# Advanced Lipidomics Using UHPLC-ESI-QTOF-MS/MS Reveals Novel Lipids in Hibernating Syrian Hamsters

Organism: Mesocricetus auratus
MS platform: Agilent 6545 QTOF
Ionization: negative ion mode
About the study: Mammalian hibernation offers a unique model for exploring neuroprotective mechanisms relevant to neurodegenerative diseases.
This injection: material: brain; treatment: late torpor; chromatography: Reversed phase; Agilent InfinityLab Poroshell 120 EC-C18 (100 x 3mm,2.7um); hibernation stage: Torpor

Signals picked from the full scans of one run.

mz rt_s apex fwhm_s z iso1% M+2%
974.690 731 1.2e3 4 - - -
986.820 731 1.1e3 2 - - -
635.007 731 1.1e3 2 - - -
674.585 731 1.0e3 3 - - -
664.623 731 8.0e2 5 - - -
813.007 731 7.6e2 2 - - -
726.540 731 4.4e3 3 1 45 94
158.974 731 3.4e3 9 - - -
736.645 731 2.1e3 4 1 48 -
130.943 731 1.9e3 4 - - -
1006.781 731 1.9e3 3 1 75 -
972.806 731 1.8e3 4 1 73 -
866.590 731 1.5e3 9 - - -
1012.769 731 1.3e3 4 - - -
958.788 731 1.1e3 3 1 84 -
722.632 731 9.9e2 3 - - -
676.024 731 8.9e2 3 - - -
611.275 731 8.2e2 3 - - -
948.594 731 7.7e2 10 - - -
620.598 732 2.9e3 3 1 53 -
650.609 732 2.2e3 3 - - -
746.639 732 2.1e3 3 - - -
938.821 732 1.3e3 4 - - -
720.648 732 1.0e3 2 - - -
696.615 732 1.0e3 5 - - -
605.024 732 8.0e2 2 - - -
854.708 732 4.2e3 5 1 61 23
689.571 732 4.0e3 6 1 48 -
793.655 732 3.2e3 5 1 56 -
715.618 732 1.6e3 5 1 45 -
701.601 732 1.4e3 5 1 70 -
914.728 732 1.4e3 4 1 74 -
860.674 732 1.3e3 2 - - -
688.598 732 1.2e3 2 - - -
1038.783 732 1.2e3 4 - - -
720.601 732 1.1e3 9 - - -
925.808 732 9.5e2 2 - - -
666.611 732 8.5e2 3 - - -
786.626 732 8.2e2 2 - - -
1156.703 733 3.8e3 3 1 59 26
745.631 733 2.6e3 4 - - -
1134.721 733 1.8e3 2 - - -
946.671 733 1.5e3 2 1 54 -
742.653 733 1.5e3 6 1 55 -
917.703 733 1.4e3 3 1 79 -
1084.931 733 9.9e2 2 - - -
1362.698 733 9.6e2 2 - - -
1011.759 733 9.6e2 3 - - -
1116.690 733 9.5e2 2 - - -
242.175 733 8.5e2 3 - - -
1176.708 733 7.5e2 2 - - -
1238.706 733 6.9e2 2 - - -
988.675 733 3.3e3 2 1 65 -
826.632 733 3.2e3 3 1 53 -
960.641 733 2.9e3 3 1 62 -
732.649 733 2.9e3 4 1 48 -
1198.692 733 2.8e3 3 1 57 -
910.621 733 2.1e3 3 1 55 -
1280.695 733 2.1e3 3 1 67 -
908.626 733 1.9e3 3 1 58 -
810.602 733 1.1e3 7 - - -
1112.963 733 1.1e3 2 - - -
986.687 733 9.7e2 2 - - -
913.662 733 7.2e2 2 - - -
800.617 734 2.7e3 4 1 56 -
652.596 734 2.1e3 4 1 53 -
809.608 734 2.0e3 4 - - -
878.624 734 1.8e3 2 - - -
860.651 734 1.8e3 2 1 59 -
833.628 734 1.5e3 4 - - -
885.627 734 1.2e3 2 - - -
882.619 734 9.8e2 2 - - -
770.606 734 4.5e3 4 1 52 -
982.716 734 2.8e3 3 1 56 -
922.693 734 1.4e3 2 - - -
1064.719 734 1.2e3 2 - - -
852.612 734 1.1e3 4 1 77 -
956.715 734 1.0e3 5 - - -
637.417 735 8.5e2 6 - - -
829.583 735 4.5e3 34 - - -
287.993 735 3.5e3 180 - - -
988.772 735 2.1e3 3 1 60 -
607.565 735 1.4e3 9 - - -
1026.773 735 1.4e3 3 1 64 -
566.523 735 1.1e3 9 - - -
101.001 735 1.1e3 7 - - -
1052.786 735 7.6e2 2 - - -
1014.787 736 1.9e3 6 1 78 -
1056.795 736 1.1e3 2 - - -
1054.786 736 8.4e2 2 - - -
580.538 736 7.5e2 12 - - -
169.086 736 6.7e2 5 - - -
581.529 736 2.1e3 3 1 42 -
926.690 736 2.0e3 3 1 47 -
928.701 736 1.6e3 4 1 50 -
831.588 736 1.5e3 48 - - -
669.569 736 1.3e3 3 - - -
565.438 736 1.0e3 8 - - -
633.458 736 9.1e2 35 - - -
909.650 736 7.8e2 65 - - -
